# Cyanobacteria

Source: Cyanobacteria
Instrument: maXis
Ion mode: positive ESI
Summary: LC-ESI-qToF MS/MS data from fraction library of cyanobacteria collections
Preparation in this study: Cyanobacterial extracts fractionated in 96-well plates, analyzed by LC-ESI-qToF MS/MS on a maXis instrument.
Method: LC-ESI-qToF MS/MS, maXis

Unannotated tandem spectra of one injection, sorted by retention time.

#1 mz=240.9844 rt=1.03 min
strong (>30%): 162.975 180.983
medium (5-30%): 147.951 163.976 199.000 240.985
weak (<5%): 125.965 130.947 161.960 162.894 164.967 166.083 179.108 179.148 182.979 185.021 188.983 190.966 203.973 204.121 206.968 220.959

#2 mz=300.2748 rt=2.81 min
strong (>30%): 300.277
medium (5-30%): 79.896 140.144 171.123 184.888 185.132 188.035 190.936 191.032 213.105 237.080 250.045 256.092 257.128 262.146 277.077 281.108 289.079 293.106 298.193
weak (<5%): 141.127 263.242

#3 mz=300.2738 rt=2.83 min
strong (>30%): 300.278
medium (5-30%): 223.945 298.176
weak (<5%): 100.109 121.103 130.049 140.143 153.964 162.973 178.063 205.023 212.087 223.092 237.144 240.995 257.132 259.155 263.737 264.241 275.301 280.129 283.071

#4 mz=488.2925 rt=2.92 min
strong (>30%): 488.297
medium (5-30%): 172.021 205.160 248.157 300.059 308.131 330.661 331.092 352.691 380.928 381.126 412.096 413.268 426.113 428.676 432.993 454.114 458.143 464.452 466.186 468.332 469.224

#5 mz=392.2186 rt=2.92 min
strong (>30%): 392.223
medium (5-30%): 121.026 189.080 196.132 203.101 212.098 221.148 238.104 246.111 255.140 260.091 263.123 282.924 325.018 326.106 329.200 349.111 353.032 358.223 376.108 376.228 389.163

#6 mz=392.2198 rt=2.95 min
strong (>30%): 392.224
medium (5-30%): 376.226
weak (<5%): 133.068 146.076 149.021 166.091 176.111 195.962 240.030 257.098 279.135 293.249 317.177 331.214 333.127 335.921 360.201 373.142 374.210 389.192 390.209 390.242

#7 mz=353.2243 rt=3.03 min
strong (>30%): 351.213
medium (5-30%): 95.088 124.055 147.121 160.134 198.062 202.090 220.947 227.151 239.120 243.102 246.149 260.132 272.122 279.156 281.116 304.106 310.097 315.131 324.126 331.139 351.176

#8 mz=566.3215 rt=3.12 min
strong (>30%): 479.256 566.329
medium (5-30%): 203.087 231.103 251.197 269.220 332.342 346.204 360.227 384.174 399.222 401.149 430.107 430.182 463.266 486.230 502.133 536.360 546.240 552.347 563.792 564.308

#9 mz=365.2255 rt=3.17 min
strong (>30%): 365.230
medium (5-30%): 363.193
weak (<5%): 103.054 107.089 131.067 161.105 162.144 169.040 187.043 188.070 189.100 201.124 213.111 257.124 266.146 271.120 278.118 286.106 290.034 315.167 330.107 363.125

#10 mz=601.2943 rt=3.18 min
strong (>30%): 601.300
medium (5-30%): 137.046 184.055 197.131 270.105 283.121 342.854 358.120 409.172 409.297 414.256 443.243 455.245 490.130 503.329 519.974 537.158 560.174 572.274 599.231 599.285 599.347

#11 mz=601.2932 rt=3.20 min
strong (>30%): 140.973 197.022 229.955 239.149 291.163 295.085 295.146 330.143 349.176 369.197 390.243 418.210 469.229 470.851 483.233 499.701 526.254 527.255 542.288 592.296 599.285 599.792

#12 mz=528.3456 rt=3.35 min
strong (>30%): 236.149 494.343 496.364 510.342 511.346 526.334
medium (5-30%): 162.118 234.242 290.158 358.224 368.158 370.217 390.246 401.246 410.249 428.266 440.265 441.266 492.329 495.353 497.375 512.356

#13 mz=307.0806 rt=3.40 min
strong (>30%): 271.108 307.084
medium (5-30%): 272.110 273.105
weak (<5%): 177.126 195.138 251.096 269.059 269.106 274.105 287.070 305.077 305.160 305.203

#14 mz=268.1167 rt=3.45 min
strong (>30%): 159.117 177.125 231.070 249.080 251.078
medium (5-30%): 121.107 131.042 133.101 135.117 140.966 149.131 153.047 155.106 171.092 178.126 195.092 195.139 197.091 213.104 215.100 233.067 250.085

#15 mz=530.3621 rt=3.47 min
strong (>30%): 236.149 496.361 510.341 512.355 513.362 530.369
medium (5-30%): 237.153 290.159 360.200 401.241 403.253 413.275 430.274 443.280 478.355 492.335 494.351 495.351 497.367 511.344 514.366 528.353

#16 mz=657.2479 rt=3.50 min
strong (>30%): 657.255
medium (5-30%): 525.215 539.226 570.242
weak (<5%): 449.242 495.228 507.235 510.225 511.231 512.238 526.217 535.239 536.240 537.237 540.234 553.240 569.245 571.245 579.251 597.234 598.241 655.239

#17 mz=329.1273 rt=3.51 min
strong (>30%): 268.121
medium (5-30%): 223.129 238.108 245.099 253.112 269.120 277.127 284.133 290.115 306.130 320.126
weak (<5%): 224.095 230.073 231.102 239.116 246.111 252.103 257.734 267.108 297.122 304.117 321.130

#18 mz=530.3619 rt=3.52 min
strong (>30%): 236.150 496.362 512.358 530.369
medium (5-30%): 144.097 234.129 237.151 272.151 285.240 290.160 390.247 402.250 403.256 494.351 497.368 510.338 511.341 513.360 514.374 528.354
weak (<5%): 372.241 384.233

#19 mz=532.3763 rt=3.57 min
strong (>30%): 236.150 290.164 403.255 496.362 498.379 499.380 512.358 513.366 514.371 515.372 530.366
medium (5-30%): 160.097 184.077 218.141 308.182 412.263 418.307 444.304 467.071 493.188 497.362 530.276

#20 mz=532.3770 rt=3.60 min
strong (>30%): 236.148 512.354 514.372 532.383
medium (5-30%): 290.159 291.161 308.181 346.228 350.132 394.801 403.258 418.281 430.280 480.141 494.340 496.367 497.369 498.377 513.365 515.378 516.382 530.368

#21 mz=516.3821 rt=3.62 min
strong (>30%): 236.149 498.378 499.379 514.372 516.385
medium (5-30%): 145.110 206.013 214.921 235.101 237.156 269.194 347.271 374.176 378.225 478.742 480.368 482.306 484.691 486.177 496.363 513.322 513.354

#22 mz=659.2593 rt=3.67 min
strong (>30%): 464.975 477.226 513.253 517.074 527.258 572.263 586.547 625.230 626.240 644.265 657.253
medium (5-30%): 353.185 480.390 506.213 512.230 570.241 579.229 581.180 582.726 631.774 639.792 644.189

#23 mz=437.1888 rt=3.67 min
strong (>30%): 437.193
medium (5-30%): 215.120 224.153 260.174 279.074 281.924 290.078 291.067 293.951 300.128 345.142 348.169 363.146 367.070 374.103 378.171 391.136 398.884 409.276 411.276 419.228 435.287

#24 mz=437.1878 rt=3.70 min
strong (>30%): 102.009 175.122 201.084 211.004 214.916 231.067 252.964 282.168 304.897 323.105 324.903 346.148 356.176 357.179 358.157 367.047 367.883 373.226 396.138 428.203 430.198 435.261

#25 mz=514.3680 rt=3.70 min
strong (>30%): 236.152 514.375
medium (5-30%): 118.048 141.054 145.098 153.133 174.026 184.085 237.154 268.191 271.123 281.857 293.082 347.097 405.184 417.225 435.186 437.195 449.364 463.123 492.834 496.419

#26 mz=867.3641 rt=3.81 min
strong (>30%): 453.167 454.174
medium (5-30%): 128.073 213.059 218.131 226.959 232.986 253.021 259.924 344.248 378.098 437.227 438.201 454.113 455.166 456.178 457.258 545.831 555.216 716.793 752.726 795.167

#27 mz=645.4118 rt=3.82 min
strong (>30%): 645.415
medium (5-30%): 180.982 222.017 238.179 266.173 306.172 311.121 319.199 401.246 410.079 437.194 449.739 514.328 515.328 516.321 533.330 584.253 592.692 609.104 619.747 642.256 643.269

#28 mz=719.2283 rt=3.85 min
strong (>30%): 719.237
medium (5-30%): 270.986 359.130 437.199 446.894 455.315 470.121 507.216 508.925 538.210 539.222 548.657 553.173 573.208 587.202 612.259 633.219 647.240 648.248 659.210 695.015 717.263

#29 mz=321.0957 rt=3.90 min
strong (>30%): 321.098
medium (5-30%): 157.024 179.113 208.945 218.098 225.137 239.131 241.021 244.080 249.145 252.202 257.143 259.141 280.139 280.915 285.122 288.041 296.060 305.137 305.227 319.188 319.224

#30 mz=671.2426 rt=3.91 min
strong (>30%): 125.079 157.093 164.086 237.217 254.079 288.095 346.164 421.124 491.166 495.236 508.216 513.050 513.298 538.242 541.210 544.223 553.245 565.206 593.221 604.729 615.188 669.256
